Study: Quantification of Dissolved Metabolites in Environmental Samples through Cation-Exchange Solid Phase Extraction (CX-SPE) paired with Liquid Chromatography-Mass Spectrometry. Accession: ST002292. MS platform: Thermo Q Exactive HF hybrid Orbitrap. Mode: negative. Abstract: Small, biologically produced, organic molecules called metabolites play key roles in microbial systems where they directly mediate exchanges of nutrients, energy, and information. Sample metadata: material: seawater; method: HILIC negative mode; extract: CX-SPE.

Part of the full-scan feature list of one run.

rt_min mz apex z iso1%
9.26 171.831 2.1e5 - -
9.26 136.891 1.2e5 - -
9.26 212.928 9.6e4 - -
9.26 226.010 9.5e4 - -
9.26 76.958 6.7e4 - -
9.26 170.833 3.8e4 - -
9.28 134.864 2.0e5 - -
9.28 136.862 9.9e4 - -
9.28 76.987 8.1e4 - -
9.28 104.024 7.8e4 - -
9.28 312.909 6.0e4 - -
9.28 137.046 6.0e4 - -
9.28 160.062 5.9e4 - -
9.28 158.072 5.6e4 - -
9.28 92.032 5.3e4 - -
9.28 142.040 5.1e4 - -
9.28 188.093 4.9e4 - -
9.28 135.894 4.3e4 - -
9.28 79.029 3.8e4 - -
9.30 224.013 2.7e5 - -
9.30 268.902 9.7e4 - -
9.30 289.909 6.0e4 - -
9.30 173.828 5.7e4 - -
9.30 329.124 4.8e4 - -
9.31 270.899 6.1e4 - -
9.31 63.961 3.5e4 - -
9.33 90.009 1.9e5 - -
9.33 121.099 1.1e5 - -
9.33 82.960 4.4e4 - -
9.33 178.062 3.9e4 - -
9.36 110.975 1.2e5 - -
9.36 258.921 3.5e4 - -
9.39 229.063 3.5e4 - -
9.40 355.099 9.9e4 - -
9.40 94.962 5.0e4 - -
9.40 366.036 4.0e4 - -
9.40 233.155 3.9e4 - -
9.42 473.283 5.0e4 - -
9.42 157.086 4.7e4 - -
9.45 174.078 2.7e5 - -
